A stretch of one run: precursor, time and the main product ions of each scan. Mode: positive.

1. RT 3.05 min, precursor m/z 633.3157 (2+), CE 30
> 133.0608 ... 170
> 171.0763 ... 87
> 198.0871 ... 91
> 242.1141 ... 78
> 244.0932 ... 208
> 283.1035 ... 52
> 301.1141 ... 323
> 327.1297 ... 52
> 344.1568 ... 56
> 447.7443 ... 91
> 497.2809 ... 51
> 554.3049 ... 194
> 653.3739 ... 94
> 781.4325 ... 69
> 894.4783 ... 999
> 895.4813 ... 300
> 1022.5387 ... 203
> 1023.5380 ... 89

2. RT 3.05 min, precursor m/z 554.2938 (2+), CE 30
> 127.0866 ... 420
> 129.1021 ... 89
> 155.0814 ... 831
> 169.0970 ... 172
> 169.1334 ... 72
> 212.1028 ... 74
> 226.1183 ... 420
> 226.1540 ... 81
> 236.1393 ... 106
> 244.1290 ... 960
> 254.1497 ... 127
> 283.1763 ... 109
> 301.1504 ... 999
> 311.1712 ... 181
> 451.2663 ... 119
> 479.2614 ... 189
> 497.2712 ... 91
> 554.2950 ... 618

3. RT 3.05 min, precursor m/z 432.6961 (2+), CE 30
> 102.0550 ... 300
> 127.0864 ... 193
> 130.0498 ... 273
> 143.0813 ... 193
> 148.0603 ... 501
> 155.0814 ... 256
> 171.0765 ... 385
> 260.1377 ... 201
> 316.6610 ... 846
> 317.1616 ... 221
> 318.1294 ... 478
> 345.1714 ... 271
> 400.1953 ... 194
> 519.2673 ... 999
> 520.2700 ... 257
> 547.2621 ... 515
> 689.3372 ... 243
> 717.3321 ... 260

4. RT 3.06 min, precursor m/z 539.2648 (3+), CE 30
> 171.0763 ... 305
> 244.1652 ... 277
> 286.1392 ... 207
> 295.6557 ... 307
> 301.1874 ... 429
> 372.2254 ... 311
> 383.1923 ... 999
> 442.7267 ... 221
> 501.2526 ... 182
> 528.3179 ... 312
> 618.2980 ... 207
> 643.3403 ... 650
> 694.8500 ... 301
> 704.3469 ... 388
> 714.3718 ... 220
> 732.3384 ... 189
> 771.3980 ... 328
> 884.4448 ... 211

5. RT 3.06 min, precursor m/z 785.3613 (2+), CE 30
> 171.0763 ... 296
> 260.1240 ... 999
> 261.1273 ... 75
> 300.1189 ... 78
> 543.2777 ... 52
> 569.7754 ... 54
> 883.3898 ... 58
> 1027.4452 ... 111
> 1126.5475 ... 56
> 1138.5490 ... 106
> 1139.5426 ... 53
> 1166.5455 ... 141
> 1167.5515 ... 60
> 1197.5206 ... 91
> 1282.6016 ... 417
> 1283.6033 ... 213
> 1310.5972 ... 250
> 1311.5978 ... 130

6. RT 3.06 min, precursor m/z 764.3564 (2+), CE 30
> 171.0763 ... 260
> 260.1238 ... 999
> 261.1272 ... 72
> 300.1193 ... 62
> 506.2279 ... 60
> 548.7735 ... 50
> 1011.4528 ... 63
> 1013.4991 ... 69
> 1084.5369 ... 67
> 1096.5363 ... 118
> 1097.5391 ... 48
> 1124.5322 ... 164
> 1125.5378 ... 64
> 1155.5042 ... 102
> 1240.5919 ... 485
> 1241.5914 ... 222
> 1268.5861 ... 258
> 1269.5873 ... 145

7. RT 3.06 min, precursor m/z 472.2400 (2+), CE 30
> 102.0549 ... 483
> 127.0865 ... 166
> 129.1020 ... 149
> 155.0814 ... 280
> 173.0920 ... 229
> 181.0970 ... 333
> 183.1126 ... 304
> 187.1076 ... 412
> 208.1079 ... 538
> 209.0917 ... 429
> 229.1179 ... 786
> 244.1291 ... 317
> 338.1346 ... 246
> 355.1601 ... 230
> 454.2293 ... 999
> 588.2730 ... 288
> 730.3818 ... 117
> 758.3768 ... 191

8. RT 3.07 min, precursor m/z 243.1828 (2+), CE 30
> 62.0600 ... 207
> 81.0698 ... 56
> 102.0912 ... 999
> 103.0947 ... 39
> 123.1167 ... 352
> 124.1199 ... 25
> 128.1069 ... 37
> 243.1826 ... 383
> 302.1959 ... 640
> 303.1992 ... 90
> 424.3052 ... 119
> 425.3097 ... 27

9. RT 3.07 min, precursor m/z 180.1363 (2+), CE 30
> 69.0699 ... 122
> 72.0808 ... 176
> 84.0807 ... 574
> 85.0842 ... 30
> 86.0964 ... 999
> 87.0995 ... 42
> 101.1072 ... 47
> 118.0862 ... 35
> 129.1022 ... 283
> 130.0870 ... 21
> 147.1127 ... 138
> 229.1544 ... 148
> 246.1809 ... 246
> 247.1835 ... 24

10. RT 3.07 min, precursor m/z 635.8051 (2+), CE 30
> 143.0812 ... 98
> 147.0762 ... 36
> 159.0761 ... 30
> 171.0762 ... 269
> 189.0874 ... 29
> 244.1283 ... 41
> 260.1239 ... 999
> 261.1266 ... 67
> 471.2314 ... 55
> 770.3430 ... 47
> 797.4202 ... 39
> 870.4078 ... 35
> 898.4001 ... 192
> 899.4042 ... 68
> 983.4900 ... 803
> 984.4919 ... 299
> 1011.4838 ... 331
> 1012.4873 ... 125

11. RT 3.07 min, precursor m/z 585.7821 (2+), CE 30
> 127.0862 ... 190
> 155.0813 ... 346
> 159.1125 ... 365
> 244.1297 ... 199
> 286.1398 ... 159
> 287.1434 ... 164
> 415.1607 ... 180
> 415.6940 ... 545
> 416.1963 ... 183
> 444.2058 ... 129
> 492.7315 ... 999
> 493.2328 ... 432
> 570.2991 ... 278
> 733.3295 ... 198
> 830.3802 ... 247
> 887.4020 ... 583
> 888.4066 ... 194
> 984.4535 ... 323

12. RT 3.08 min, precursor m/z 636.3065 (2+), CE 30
> 143.0815 ... 108
> 147.0760 ... 37
> 171.0764 ... 277
> 187.0710 ... 33
> 260.1240 ... 999
> 261.1265 ... 104
> 471.2329 ... 35
> 770.3387 ... 40
> 797.4236 ... 46
> 870.4052 ... 35
> 898.4015 ... 181
> 899.4016 ... 79
> 983.4904 ... 708
> 984.4927 ... 346
> 985.4915 ... 64
> 1011.4847 ... 291
> 1012.4890 ... 145
> 1013.4894 ... 50

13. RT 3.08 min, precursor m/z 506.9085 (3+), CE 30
> 156.0765 ... 509
> 171.0765 ... 598
> 171.1126 ... 308
> 213.0981 ... 468
> 254.1132 ... 388
> 260.1241 ... 343
> 272.1240 ... 450
> 305.6513 ... 371
> 337.6498 ... 798
> 382.1696 ... 505
> 400.1797 ... 403
> 462.2024 ... 293
> 485.2715 ... 662
> 513.2657 ... 256
> 610.2935 ... 498
> 674.2919 ... 999
> 675.2951 ... 289
> 726.3877 ... 291

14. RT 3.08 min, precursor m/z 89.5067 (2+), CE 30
> 42.0338 ... 111
> 44.0495 ... 880
> 45.0179 ... 24
> 45.0335 ... 50
> 46.0651 ... 24
> 68.9937 ... 48
> 72.0443 ... 49
> 72.0806 ... 35
> 77.1772 ... 29
> 77.9987 ... 934
> 78.5003 ... 60
> 82.9964 ... 25
> 87.0040 ... 999
> 87.5057 ... 35
> 89.5070 ... 137
> 98.5118 ... 154
> 113.9636 ... 316
> 131.9742 ... 75

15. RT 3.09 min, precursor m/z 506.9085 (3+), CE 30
> 156.0766 ... 621
> 171.0767 ... 639
> 171.1134 ... 279
> 213.0982 ... 423
> 254.1138 ... 443
> 272.1236 ... 427
> 305.6516 ... 311
> 337.6500 ... 776
> 338.1497 ... 304
> 382.1701 ... 463
> 400.1812 ... 448
> 462.2023 ... 281
> 485.2708 ... 784
> 495.2551 ... 292
> 513.2681 ... 266
> 610.2946 ... 528
> 674.2930 ... 999
> 675.2924 ... 306

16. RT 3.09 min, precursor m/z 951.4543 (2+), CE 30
> 187.1075 ... 300
> 268.1289 ... 152
> 357.1771 ... 229
> 454.2295 ... 999
> 455.2312 ... 144
> 624.2978 ... 230
> 721.3514 ... 441
> 726.3528 ... 236
> 778.3718 ... 276
> 1025.4631 ... 246
> 1124.5326 ... 206
> 1181.5541 ... 362
> 1182.5546 ... 155
> 1278.6024 ... 157
> 1389.6749 ... 150
> 1420.6831 ... 202
> 1448.6776 ... 529
> 1449.6711 ... 257

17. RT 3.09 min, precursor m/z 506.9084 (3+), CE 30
> 156.0766 ... 494
> 171.0763 ... 615
> 171.1123 ... 241
> 213.0979 ... 412
> 254.1139 ... 350
> 272.1233 ... 473
> 305.6498 ... 327
> 337.6497 ... 751
> 338.1499 ... 265
> 382.1689 ... 453
> 400.1810 ... 406
> 462.2030 ... 262
> 485.2715 ... 587
> 495.2541 ... 224
> 513.2662 ... 291
> 610.2949 ... 473
> 674.2925 ... 999
> 675.2983 ... 299

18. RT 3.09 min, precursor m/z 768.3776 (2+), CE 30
> 155.0816 ... 142
> 189.0870 ... 392
> 268.1292 ... 236
> 286.1396 ... 999
> 456.2084 ... 229
> 553.2617 ... 758
> 588.2734 ... 281
> 610.2838 ... 160
> 701.3616 ... 163
> 758.3775 ... 256
> 898.4749 ... 231
> 926.4666 ... 284
> 955.4970 ... 220
> 983.4899 ... 924
> 984.4930 ... 293
> 1222.6173 ... 284
> 1250.6116 ... 528
> 1251.6167 ... 283

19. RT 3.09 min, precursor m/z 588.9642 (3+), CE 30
> 171.0762 ... 109
> 177.1021 ... 790
> 245.1125 ... 309
> 318.1297 ... 110
> 382.7057 ... 207
> 497.2842 ... 112
> 554.3061 ... 139
> 667.3516 ... 683
> 668.3560 ... 195
> 724.3723 ... 208
> 724.8757 ... 170
> 764.4038 ... 145
> 780.8976 ... 999
> 781.3967 ... 894
> 781.8973 ... 359
> 797.3901 ... 251
> 798.3876 ... 132
> 821.4283 ... 195

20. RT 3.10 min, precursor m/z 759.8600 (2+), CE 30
> 156.0768 ... 361
> 171.0763 ... 415
> 213.0979 ... 289
> 254.1135 ... 278
> 272.1239 ... 440
> 462.2020 ... 223
> 485.2728 ... 435
> 495.2552 ... 261
> 513.2663 ... 279
> 561.7794 ... 289
> 584.7748 ... 241
> 593.7800 ... 977
> 594.2812 ... 397
> 610.2960 ... 414
> 674.2922 ... 999
> 675.2958 ... 275
> 844.3983 ... 315
> 915.4302 ... 189

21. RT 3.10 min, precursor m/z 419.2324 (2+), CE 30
> 110.0714 ... 95
> 127.0866 ... 422
> 129.1022 ... 99
> 136.0756 ... 91
> 155.0813 ... 513
> 171.0764 ... 96
> 187.1076 ... 999
> 197.1033 ... 284
> 214.1297 ... 163
> 241.1291 ... 132
> 244.1291 ... 327
> 566.3405 ... 815
> 567.3432 ... 195
> 594.3358 ... 197
> 623.3617 ... 386
> 624.3651 ... 108
> 651.3569 ... 531
> 652.3617 ... 147

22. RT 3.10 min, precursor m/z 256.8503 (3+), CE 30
> 81.0699 ... 243
> 85.0648 ... 213
> 102.0912 ... 727
> 123.1167 ... 841
> 143.0940 ... 594
> 145.0495 ... 97
> 164.6094 ... 116
> 193.1383 ... 999
> 193.6399 ... 207
> 202.1072 ... 630
> 223.4873 ... 178
> 234.1775 ... 251
> 243.1460 ... 97
> 245.1493 ... 197
> 302.1960 ... 670
> 303.1996 ... 105
> 314.7122 ... 120
> 345.2382 ... 330

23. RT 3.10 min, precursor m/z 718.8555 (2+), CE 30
> 155.0814 ... 675
> 171.0763 ... 323
> 183.1491 ... 999
> 203.1028 ... 445
> 244.1301 ... 394
> 256.1290 ... 540
> 260.1241 ... 496
> 341.2178 ... 344
> 448.2026 ... 991
> 564.2810 ... 330
> 621.2965 ... 351
> 849.3730 ... 320
> 914.4174 ... 414
> 1011.4724 ... 872
> 1012.4744 ... 396
> 1068.4958 ... 717
> 1150.5776 ... 426
> 1267.5914 ... 304

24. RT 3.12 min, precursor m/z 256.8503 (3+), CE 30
> 81.0698 ... 230
> 85.0648 ... 184
> 102.0913 ... 636
> 123.1168 ... 771
> 143.0941 ... 516
> 162.0756 ... 112
> 164.6089 ... 97
> 193.1383 ... 999
> 193.6398 ... 216
> 202.1072 ... 617
> 206.1456 ... 83
> 223.4876 ... 128
> 234.1775 ... 180
> 245.1495 ... 157
> 302.1963 ... 658
> 303.1996 ... 104
> 314.7108 ... 111
> 345.2388 ... 315

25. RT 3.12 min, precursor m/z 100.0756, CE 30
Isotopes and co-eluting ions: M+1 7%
> 100.0394 ... 9
> 100.0756 ... 999

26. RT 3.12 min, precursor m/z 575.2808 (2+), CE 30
> 143.1178 ... 497
> 155.0811 ... 191
> 171.0763 ... 569
> 226.1183 ... 442
> 268.1308 ... 190
> 284.1237 ... 453
> 285.1561 ... 400
> 301.1506 ... 634
> 339.1650 ... 305
> 396.1873 ... 486
> 410.2414 ... 199
> 454.1924 ... 188
> 471.2195 ... 997
> 481.2362 ... 331
> 509.2347 ... 999
> 510.2369 ... 193
> 651.3346 ... 185
> 679.3077 ... 624

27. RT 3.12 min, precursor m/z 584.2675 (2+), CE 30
> 127.0865 ... 50
> 143.0813 ... 58
> 143.1180 ... 52
> 155.0815 ... 75
> 169.0970 ... 41
> 171.0764 ... 330
> 171.1129 ... 29
> 226.1186 ... 29
> 242.1133 ... 129
> 244.1289 ... 371
> 268.1297 ... 56
> 286.1762 ... 49
> 301.1135 ... 63
> 301.1513 ... 61
> 311.1712 ... 47
> 339.1662 ... 133
> 414.1635 ... 999
> 415.1736 ... 72

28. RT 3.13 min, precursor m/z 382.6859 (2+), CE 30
> 84.0807 ... 176
> 102.0549 ... 113
> 129.1022 ... 163
> 147.1126 ... 163
> 167.0813 ... 441
> 178.0497 ... 104
> 185.0919 ... 87
> 195.0762 ... 300
> 196.0603 ... 263
> 213.0869 ... 86
> 217.1333 ... 252
> 226.1546 ... 150
> 244.1653 ... 999
> 245.1282 ... 84
> 245.1682 ... 85
> 259.0744 ... 169
> 391.2337 ... 109
> 488.2865 ... 166

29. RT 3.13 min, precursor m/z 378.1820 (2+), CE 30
> 84.0444 ... 122
> 86.0600 ... 327
> 86.0964 ... 522
> 102.0549 ... 227
> 127.0865 ... 91
> 129.1024 ... 107
> 130.0498 ... 156
> 143.1178 ... 999
> 148.0605 ... 272
> 155.0813 ... 121
> 171.0764 ... 417
> 171.1129 ... 138
> 205.0817 ... 148
> 268.1295 ... 151
> 318.1292 ... 265
> 381.1761 ... 108
> 415.1823 ... 448
> 438.1964 ... 188

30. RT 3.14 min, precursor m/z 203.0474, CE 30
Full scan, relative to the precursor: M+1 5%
> 156.0387 ... 199
> 157.0421 ... 999
> 203.0474 ... 66

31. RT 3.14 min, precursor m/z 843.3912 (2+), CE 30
> 155.0813 ... 128
> 169.0970 ... 144
> 244.1290 ... 510
> 268.1288 ... 307
> 339.1651 ... 127
> 414.1979 ... 509
> 511.2508 ... 999
> 512.2539 ... 172
> 568.2731 ... 132
> 624.2620 ... 138
> 681.3176 ... 219
> 752.3206 ... 144
> 778.3725 ... 434
> 835.3936 ... 269
> 851.3878 ... 121
> 908.4114 ... 163
> 1019.4435 ... 120
> 1175.5299 ... 229

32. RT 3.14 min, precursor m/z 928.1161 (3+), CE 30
> 242.1137 ... 390
> 327.2031 ... 155
> 370.1696 ... 229
> 455.2601 ... 151
> 483.2567 ... 153
> 709.3674 ... 292
> 709.8709 ... 209
> 795.3923 ... 588
> 795.8925 ... 481
> 796.3928 ... 147
> 1086.0220 ... 802
> 1086.5139 ... 999
> 1087.0072 ... 458
> 1087.5026 ... 167
> 1150.0413 ... 451
> 1150.5450 ... 532
> 1151.0392 ... 279
> 1207.0847 ... 139

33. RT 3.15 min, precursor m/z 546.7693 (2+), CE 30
> 143.1177 ... 287
> 147.0763 ... 204
> 155.0814 ... 143
> 171.0763 ... 336
> 227.1017 ... 118
> 244.1290 ... 999
> 268.1299 ... 127
> 301.1498 ... 172
> 339.1656 ... 197
> 410.2409 ... 100
> 414.1978 ... 891
> 415.2017 ... 130
> 481.2369 ... 159
> 509.2346 ... 467
> 510.2363 ... 110
> 651.3226 ... 112
> 679.3056 ... 239
> 752.3524 ... 106

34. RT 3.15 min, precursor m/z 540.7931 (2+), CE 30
> 129.1022 ... 535
> 155.0811 ... 90
> 157.0969 ... 302
> 171.0763 ... 134
> 183.1125 ... 116
> 257.1241 ... 123
> 285.1563 ... 100
> 328.1983 ... 155
> 363.2006 ... 250
> 425.2142 ... 157
> 442.2405 ... 300
> 612.3465 ... 87
> 725.3941 ... 999
> 726.3968 ... 281
> 853.4519 ... 284
> 854.4550 ... 100
> 924.4891 ... 269
> 925.4890 ... 105

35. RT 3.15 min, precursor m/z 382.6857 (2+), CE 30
> 84.0443 ... 110
> 84.0807 ... 197
> 102.0548 ... 160
> 129.1022 ... 162
> 147.1127 ... 206
> 167.0813 ... 466
> 168.0850 ... 120
> 178.0498 ... 116
> 185.0922 ... 97
> 195.0762 ... 274
> 196.0603 ... 254
> 217.1335 ... 210
> 218.1368 ... 104
> 226.1546 ... 143
> 244.1654 ... 999
> 245.1693 ... 374
> 259.0747 ... 137
> 489.2898 ... 146

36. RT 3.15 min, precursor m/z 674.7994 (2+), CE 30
> 154.0417 ... 999
> 155.0814 ... 347
> 171.0763 ... 302
> 173.1283 ... 190
> 187.1077 ... 160
> 200.0471 ... 703
> 244.1287 ... 178
> 260.1240 ... 323
> 261.1268 ... 168
> 301.1519 ... 205
> 332.1445 ... 158
> 396.1877 ... 151
> 471.2177 ... 670
> 509.2335 ... 382
> 679.3193 ... 227
> 809.3781 ... 245
> 979.4479 ... 204
> 1193.6310 ... 189

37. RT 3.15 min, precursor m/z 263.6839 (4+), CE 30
> 114.5650 ... 143
> 123.1167 ... 999
> 143.0940 ... 741
> 145.0492 ... 172
> 157.1333 ... 205
> 184.1328 ... 187
> 193.1383 ... 923
> 193.6400 ... 187
> 202.1072 ... 892
> 223.4873 ... 128
> 234.1774 ... 171
> 243.1462 ... 139
> 244.1655 ... 150
> 245.1484 ... 176
> 284.1855 ... 155
> 302.1961 ... 649
> 341.2179 ... 139
> 345.2385 ... 245

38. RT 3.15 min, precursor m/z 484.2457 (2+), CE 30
> 101.0708 ... 79
> 155.0814 ... 72
> 171.0764 ... 230
> 187.1075 ... 999
> 188.1024 ... 119
> 242.1136 ... 314
> 244.1288 ... 151
> 259.1397 ... 66
> 268.1297 ... 69
> 299.1345 ... 101
> 327.2031 ... 129
> 342.1757 ... 87
> 355.1984 ... 63
> 357.1765 ... 697
> 358.1793 ... 94
> 370.1715 ... 161
> 455.2619 ... 128
> 653.3281 ... 83

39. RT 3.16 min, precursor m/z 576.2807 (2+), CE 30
> 143.1177 ... 751
> 171.0764 ... 829
> 226.1185 ... 516
> 284.1234 ... 528
> 285.1592 ... 458
> 301.1504 ... 733
> 314.1704 ... 439
> 339.1652 ... 407
> 396.1867 ... 467
> 397.1891 ... 333
> 438.1955 ... 289
> 471.2200 ... 938
> 472.2201 ... 808
> 481.2362 ... 361
> 509.2347 ... 999
> 510.2383 ... 872
> 679.3102 ... 523
> 680.3101 ... 592

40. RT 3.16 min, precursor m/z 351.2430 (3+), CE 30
> 120.0807 ... 142
> 123.1168 ... 502
> 143.0940 ... 167
> 184.1336 ... 204
> 184.1690 ... 191
> 193.1383 ... 999
> 193.6401 ... 202
> 202.1073 ... 466
> 234.1777 ... 139
> 284.1857 ... 155
> 284.6827 ... 282
> 285.1842 ... 128
> 302.1960 ... 354
> 317.8802 ... 203
> 334.7277 ... 325
> 335.2289 ... 155
> 345.2381 ... 149
> 585.3746 ... 268

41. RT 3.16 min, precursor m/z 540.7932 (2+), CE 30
> 129.1022 ... 595
> 155.0815 ... 112
> 157.0970 ... 360
> 171.0761 ... 182
> 183.1128 ... 148
> 257.1246 ... 146
> 285.1546 ... 101
> 328.1978 ... 150
> 363.2002 ... 221
> 363.7008 ... 130
> 425.2136 ... 186
> 442.2408 ... 267
> 725.3942 ... 999
> 726.3966 ... 400
> 853.4518 ... 301
> 854.4523 ... 126
> 924.4893 ... 270
> 925.4893 ... 127

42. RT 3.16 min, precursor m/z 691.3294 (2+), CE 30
> 145.0972 ... 295
> 171.0762 ... 491
> 185.0920 ... 289
> 220.1290 ... 199
> 254.1134 ... 289
> 272.1246 ... 327
> 318.1111 ... 323
> 462.2022 ... 377
> 473.2350 ... 255
> 485.2724 ... 487
> 493.2500 ... 187
> 495.2567 ... 310
> 513.2653 ... 385
> 516.2413 ... 187
> 525.2495 ... 599
> 525.7504 ... 252
> 537.2337 ... 999
> 1049.4880 ... 200

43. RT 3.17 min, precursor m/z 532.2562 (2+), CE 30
> 127.0864 ... 575
> 129.1021 ... 330
> 155.0815 ... 606
> 159.0764 ... 425
> 171.0764 ... 380
> 187.0719 ... 867
> 187.1073 ... 999
> 244.1296 ... 341
> 268.1294 ... 398
> 325.1508 ... 247
> 357.1771 ... 335
> 454.2309 ... 979
> 511.2528 ... 199
> 535.2515 ... 258
> 592.2706 ... 262
> 624.2957 ... 307
> 721.3521 ... 470
> 778.3718 ... 331

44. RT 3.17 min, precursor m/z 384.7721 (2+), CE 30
> 81.0699 ... 48
> 84.0808 ... 40
> 86.0964 ... 91
> 101.0709 ... 41
> 102.0912 ... 999
> 103.0949 ... 47
> 110.0714 ... 63
> 123.1168 ... 168
> 128.1066 ... 36
> 202.1074 ... 97
> 234.1774 ... 57
> 284.1858 ... 62
> 314.6512 ... 81
> 315.1515 ... 40
> 363.1771 ... 39
> 384.7716 ... 170
> 585.3739 ... 367
> 586.3773 ... 134

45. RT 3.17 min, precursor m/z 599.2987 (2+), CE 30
> 127.0867 ... 260
> 129.1022 ... 128
> 155.0813 ... 200
> 171.0764 ... 385
> 226.1181 ... 101
> 244.1654 ... 175
> 318.1440 ... 156
> 414.2350 ... 806
> 486.7419 ... 295
> 487.2454 ... 99
> 535.2687 ... 626
> 535.7708 ... 310
> 655.3409 ... 905
> 656.3436 ... 219
> 802.4079 ... 120
> 859.4277 ... 188
> 972.4766 ... 999
> 973.4804 ... 435

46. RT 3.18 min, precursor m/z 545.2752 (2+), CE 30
> 120.0807 ... 607
> 143.0815 ... 499
> 171.0764 ... 966
> 177.1021 ... 919
> 242.1135 ... 334
> 244.1652 ... 268
> 260.1243 ... 407
> 301.1868 ... 373
> 357.1396 ... 210
> 372.2256 ... 312
> 442.7272 ... 999
> 443.2287 ... 511
> 528.3145 ... 432
> 643.3408 ... 665
> 714.3793 ... 487
> 771.3990 ... 820
> 772.4005 ... 354
> 884.4457 ... 285

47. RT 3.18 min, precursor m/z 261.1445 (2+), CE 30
> 69.0698 ... 22
> 70.0651 ... 32
> 72.0809 ... 23
> 84.0444 ... 149
> 84.0808 ... 41
> 86.0599 ... 23
> 86.0964 ... 999
> 120.0807 ... 56
> 129.1022 ... 104
> 130.0499 ... 175
> 132.1018 ... 879
> 144.0807 ... 36
> 159.0915 ... 47
> 198.1121 ... 192
> 226.1191 ... 29
> 244.1176 ... 203
> 245.0918 ... 69
> 261.1461 ... 142

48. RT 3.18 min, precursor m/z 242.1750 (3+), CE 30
> 81.0698 ... 293
> 85.0647 ... 115
> 86.0964 ... 188
> 102.0912 ... 877
> 123.1167 ... 999
> 129.1021 ... 210
> 140.1433 ... 267
> 142.5962 ... 113
> 171.1252 ... 758
> 171.6266 ... 112
> 193.1383 ... 414
> 197.1282 ... 314
> 202.1073 ... 434
> 225.1232 ... 382
> 258.1697 ... 606
> 301.2115 ... 119
> 302.1955 ... 404
> 345.2378 ... 188

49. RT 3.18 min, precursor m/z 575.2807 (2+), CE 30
> 143.1179 ... 464
> 171.0765 ... 644
> 217.1179 ... 322
> 226.1185 ... 397
> 284.1239 ... 420
> 301.1496 ... 413
> 302.1334 ... 480
> 314.1712 ... 719
> 314.6508 ... 259
> 339.1653 ... 412
> 363.1747 ... 257
> 396.1864 ... 330
> 428.2108 ... 309
> 471.2197 ... 674
> 472.2050 ... 714
> 481.2376 ... 343
> 509.2345 ... 999
> 679.3074 ... 647

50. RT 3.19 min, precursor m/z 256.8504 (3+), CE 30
> 81.0698 ... 159
> 86.0962 ... 78
> 102.0912 ... 999
> 120.0808 ... 172
> 123.1167 ... 633
> 124.1203 ... 52
> 145.0496 ... 55
> 156.0764 ... 67
> 164.6094 ... 127
> 193.1383 ... 713
> 193.6399 ... 178
> 202.1071 ... 289
> 284.1858 ... 56
> 293.1904 ... 72
> 302.1963 ... 496
> 303.1992 ... 75
> 324.2175 ... 83
> 345.2379 ... 250

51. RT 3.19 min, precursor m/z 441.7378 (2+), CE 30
> 101.0709 ... 392
> 127.0865 ... 307
> 155.0813 ... 404
> 171.0762 ... 164
> 171.1124 ... 97
> 186.0872 ... 59
> 187.1076 ... 999
> 188.1067 ... 83
> 242.1135 ... 453
> 244.1292 ... 382
> 299.1342 ... 77
> 299.1721 ... 72
> 313.1870 ... 220
> 341.1817 ... 222
> 370.2085 ... 88
> 398.2030 ... 101
> 540.2773 ... 60
> 584.3041 ... 62

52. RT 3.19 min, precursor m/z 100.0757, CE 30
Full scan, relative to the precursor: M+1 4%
> 100.0393 ... 8
> 100.0756 ... 999

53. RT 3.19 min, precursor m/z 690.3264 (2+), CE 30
> 155.0814 ... 199
> 171.0763 ... 152
> 189.0869 ... 685
> 228.0980 ... 140
> 268.1290 ... 158
> 286.1395 ... 999
> 288.1197 ... 135
> 396.1440 ... 122
> 414.1614 ... 144
> 456.2089 ... 206
> 493.2385 ... 152
> 550.2608 ... 273
> 553.2612 ... 902
> 554.2640 ... 181
> 610.2833 ... 335
> 778.3727 ... 141
> 835.3932 ... 389
> 836.4006 ... 160

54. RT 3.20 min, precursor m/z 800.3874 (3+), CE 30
> 183.1492 ... 255
> 199.1076 ... 97
> 217.1183 ... 999
> 218.1218 ... 108
> 256.1292 ... 486
> 274.1396 ... 288
> 341.2196 ... 160
> 408.2263 ... 99
> 442.2307 ... 152
> 467.2249 ... 95
> 493.2382 ... 116
> 513.2665 ... 102
> 564.2769 ... 145
> 621.2987 ... 147
> 800.3845 ... 156
> 989.5050 ... 137
> 1137.5129 ... 95
> 1194.5422 ... 118

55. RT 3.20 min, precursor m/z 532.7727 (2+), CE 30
> 127.0866 ... 434
> 129.1023 ... 714
> 155.0815 ... 759
> 169.0973 ... 290
> 171.0765 ... 460
> 187.1075 ... 198
> 226.1186 ... 410
> 244.1291 ... 999
> 301.1508 ... 567
> 339.1643 ... 179
> 438.2336 ... 208
> 481.2424 ... 192
> 509.2352 ... 644
> 580.3095 ... 215
> 608.3033 ... 340
> 647.3159 ... 213
> 665.3259 ... 991
> 666.3336 ... 276

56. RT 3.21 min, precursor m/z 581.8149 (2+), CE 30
> 143.0814 ... 130
> 143.1178 ... 278
> 171.0763 ... 299
> 183.1491 ... 357
> 211.1439 ... 101
> 353.2180 ... 225
> 411.7269 ... 307
> 412.2287 ... 111
> 496.7612 ... 236
> 497.2625 ... 114
> 555.2883 ... 374
> 612.3097 ... 999
> 613.3129 ... 206
> 725.3939 ... 211
> 822.4467 ... 233
> 879.4674 ... 239
> 992.5151 ... 270
> 993.5187 ... 108

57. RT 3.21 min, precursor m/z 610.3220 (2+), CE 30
> 127.0866 ... 605
> 143.1179 ... 217
> 155.0814 ... 453
> 171.0765 ... 355
> 183.1492 ... 389
> 268.1292 ... 257
> 286.1764 ... 283
> 353.2187 ... 327
> 440.2389 ... 243
> 456.2462 ... 352
> 525.2728 ... 260
> 535.2871 ... 214
> 553.2985 ... 217
> 610.3211 ... 569
> 612.3101 ... 501
> 669.3318 ... 999
> 670.3344 ... 217
> 1049.5372 ... 195

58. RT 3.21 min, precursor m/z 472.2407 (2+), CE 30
> 102.0548 ... 39
> 120.0809 ... 40
> 127.0867 ... 52
> 129.1021 ... 88
> 143.1178 ... 78
> 148.0606 ... 31
> 155.0814 ... 288
> 173.0918 ... 92
> 185.0922 ... 42
> 187.1078 ... 71
> 189.0867 ... 69
> 205.0815 ... 75
> 217.1339 ... 41
> 229.1546 ... 61
> 244.1288 ... 68
> 244.1653 ... 44
> 284.1236 ... 33
> 302.1345 ... 999

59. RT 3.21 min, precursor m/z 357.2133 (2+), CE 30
> 84.0444 ... 116
> 84.0808 ... 82
> 86.0964 ... 355
> 102.0549 ... 62
> 118.0864 ... 48
> 129.1022 ... 213
> 130.0499 ... 60
> 133.0607 ... 68
> 143.1174 ... 51
> 148.0604 ... 108
> 155.0814 ... 130
> 183.1492 ... 109
> 187.1076 ... 438
> 226.1186 ... 241
> 229.1545 ... 999
> 244.1293 ... 67
> 286.1758 ... 126
> 339.2037 ... 49

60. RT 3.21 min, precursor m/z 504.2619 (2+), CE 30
> 127.0866 ... 258
> 129.1022 ... 378
> 155.0814 ... 372
> 171.0763 ... 188
> 187.1077 ... 999
> 244.1292 ... 491
> 339.1651 ... 117
> 410.2430 ... 80
> 438.2451 ... 104
> 481.2408 ... 104
> 509.2349 ... 330
> 510.2393 ... 73
> 580.3090 ... 117
> 608.3039 ... 154
> 637.3271 ... 74
> 647.3145 ... 100
> 665.3247 ... 196
> 681.3555 ... 86

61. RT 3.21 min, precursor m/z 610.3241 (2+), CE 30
> 127.0865 ... 388
> 143.1178 ... 227
> 155.0814 ... 304
> 171.0765 ... 349
> 183.1491 ... 404
> 235.0747 ... 503
> 268.1290 ... 180
> 353.2183 ... 340
> 440.2380 ... 251
> 525.2721 ... 288
> 610.3226 ... 315
> 612.3098 ... 560
> 669.3312 ... 999
> 670.3343 ... 254
> 782.4149 ... 159
> 879.4689 ... 173
> 936.4872 ... 193
> 1049.5376 ... 204

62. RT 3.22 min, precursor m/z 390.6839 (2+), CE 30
> 84.0445 ... 97
> 84.0807 ... 140
> 86.0964 ... 97
> 102.0549 ... 141
> 129.1021 ... 184
> 136.0426 ... 123
> 147.1128 ... 186
> 167.0815 ... 590
> 185.0920 ... 318
> 217.1335 ... 267
> 226.1549 ... 154
> 244.1655 ... 999
> 244.6469 ... 149
> 247.0749 ... 198
> 275.0690 ... 155
> 307.1656 ... 87
> 355.1871 ... 88
> 488.2869 ... 149

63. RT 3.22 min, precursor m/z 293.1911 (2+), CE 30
> 62.0600 ... 124
> 70.0652 ... 123
> 81.0699 ... 102
> 84.0807 ... 74
> 86.0964 ... 197
> 102.0913 ... 771
> 123.1168 ... 519
> 129.1022 ... 56
> 145.0494 ... 125
> 193.1384 ... 999
> 193.6402 ... 212
> 202.1073 ... 824
> 203.1105 ... 75
> 293.1907 ... 214
> 302.1963 ... 345
> 324.2170 ... 77
> 345.2383 ... 104
> 402.2117 ... 183

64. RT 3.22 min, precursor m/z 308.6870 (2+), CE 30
> 70.0651 ... 65
> 86.0600 ... 112
> 86.0964 ... 805
> 120.0807 ... 64
> 128.0705 ... 260
> 129.1020 ... 53
> 143.0813 ... 58
> 143.1178 ... 999
> 144.1214 ... 58
> 145.0971 ... 182
> 163.1077 ... 131
> 171.0764 ... 538
> 171.1126 ... 116
> 214.6289 ... 58
> 256.1655 ... 54
> 258.1820 ... 51
> 284.1603 ... 180
> 446.2609 ... 153

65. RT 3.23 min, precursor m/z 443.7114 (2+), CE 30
> 102.0550 ... 448
> 120.0654 ... 760
> 126.0549 ... 392
> 171.0764 ... 829
> 189.0870 ... 335
> 195.1133 ... 264
> 199.0714 ... 384
> 216.0977 ... 365
> 217.0817 ... 511
> 227.1023 ... 673
> 244.1291 ... 249
> 296.1233 ... 235
> 324.1554 ... 999
> 326.6684 ... 298
> 327.1640 ... 267
> 409.2461 ... 220
> 437.2415 ... 334
> 455.2147 ... 214

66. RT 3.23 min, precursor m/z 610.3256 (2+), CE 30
> 127.0865 ... 304
> 132.1019 ... 290
> 143.1178 ... 236
> 155.0816 ... 195
> 171.0765 ... 329
> 183.1492 ... 351
> 207.0797 ... 322
> 235.0745 ... 999
> 353.2191 ... 286
> 440.2393 ... 242
> 525.2727 ... 254
> 610.3251 ... 205
> 612.3100 ... 591
> 669.3313 ... 929
> 670.3354 ... 240
> 879.4664 ... 191
> 936.4882 ... 173
> 1049.5366 ... 191

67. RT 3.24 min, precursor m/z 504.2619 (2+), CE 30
> 127.0866 ... 299
> 129.1023 ... 402
> 155.0815 ... 424
> 156.0856 ... 80
> 157.0973 ... 83
> 171.0765 ... 207
> 187.1076 ... 999
> 188.1114 ... 261
> 244.1294 ... 425
> 245.1316 ... 149
> 339.1643 ... 104
> 509.2352 ... 227
> 510.2360 ... 218
> 581.3095 ... 106
> 609.3069 ... 107
> 648.3134 ... 81
> 665.3270 ... 79
> 666.3287 ... 159

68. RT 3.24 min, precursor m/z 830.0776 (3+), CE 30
> 171.0764 ... 143
> 299.1714 ... 183
> 496.7615 ... 253
> 497.2630 ... 135
> 555.2888 ... 181
> 612.3099 ... 396
> 879.4673 ... 147
> 992.5157 ... 999
> 993.5184 ... 467
> 1162.6210 ... 472
> 1163.6230 ... 285
> 1167.0721 ... 195
> 1167.5745 ... 275
> 1168.0773 ... 155
> 1277.6478 ... 244
> 1278.6501 ... 149
> 1447.7563 ... 164
> 1562.7821 ... 150

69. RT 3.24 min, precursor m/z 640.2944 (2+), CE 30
> 143.0816 ... 93
> 155.0813 ... 109
> 171.0763 ... 471
> 187.0710 ... 75
> 226.1184 ... 97
> 268.1292 ... 168
> 318.1296 ... 456
> 339.1646 ... 166
> 396.1836 ... 173
> 415.1821 ... 999
> 416.1839 ... 129
> 472.2028 ... 90
> 481.2780 ... 256
> 509.2731 ... 200
> 585.2515 ... 587
> 586.2545 ... 132
> 679.3403 ... 147
> 695.3351 ... 99

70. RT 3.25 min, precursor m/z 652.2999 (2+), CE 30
> 143.0816 ... 360
> 147.0764 ... 683
> 171.0764 ... 825
> 188.1025 ... 134
> 198.0875 ... 171
> 214.1190 ... 200
> 242.1134 ... 999
> 285.1553 ... 290
> 313.1507 ... 428
> 339.1666 ... 223
> 388.1826 ... 875
> 440.2135 ... 132
> 611.2752 ... 132
> 644.3032 ... 159
> 769.3467 ... 137
> 898.4060 ... 236
> 916.4166 ... 332
> 1086.4814 ... 166

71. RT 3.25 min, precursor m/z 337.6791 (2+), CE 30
> 72.0808 ... 615
> 84.0443 ... 71
> 86.0965 ... 35
> 120.0807 ... 72
> 130.0498 ... 114
> 136.0755 ... 38
> 143.1178 ... 913
> 144.1217 ... 52
> 147.0763 ... 261
> 165.5941 ... 79
> 166.0853 ... 44
> 171.1127 ... 146
> 227.1024 ... 118
> 233.1283 ... 203
> 244.1290 ... 999
> 245.1320 ... 92
> 261.1233 ... 143
> 407.1923 ... 42

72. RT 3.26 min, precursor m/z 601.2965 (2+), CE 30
> 141.0657 ... 220
> 143.0814 ... 227
> 159.0763 ... 322
> 171.0763 ... 422
> 187.0714 ... 138
> 244.1654 ... 194
> 285.1195 ... 545
> 370.2089 ... 203
> 414.2347 ... 999
> 499.7508 ... 172
> 508.2639 ... 309
> 508.7642 ... 168
> 618.3243 ... 737
> 619.3270 ... 155
> 731.4097 ... 239
> 845.4535 ... 170
> 902.4730 ... 243
> 1015.5223 ... 181

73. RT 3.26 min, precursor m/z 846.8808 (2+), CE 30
> 155.0815 ... 272
> 268.1297 ... 177
> 300.1192 ... 213
> 397.1713 ... 310
> 454.1926 ... 180
> 462.1833 ... 354
> 505.2415 ... 146
> 559.2358 ... 999
> 560.2395 ... 151
> 569.2391 ... 179
> 616.2576 ... 265
> 626.2605 ... 167
> 1006.4651 ... 156
> 1013.5013 ... 156
> 1070.5284 ... 215
> 1077.5057 ... 245
> 1134.5259 ... 466
> 1135.5287 ... 220

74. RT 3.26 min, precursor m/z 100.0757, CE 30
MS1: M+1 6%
> 100.0395 ... 8
> 100.0756 ... 999

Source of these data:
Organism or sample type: Lacticaseibacillus casei
MS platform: Thermo Orbitrap Exploris 120
Time: 2 hours
Genotype: evolved strain
Material: bacterial cells
Method: positive ion mode, reversed phase
Treatment: hydrogen peroxide oxidative stress
Medium: MRS
Dose: 1.5 mM
Dataset: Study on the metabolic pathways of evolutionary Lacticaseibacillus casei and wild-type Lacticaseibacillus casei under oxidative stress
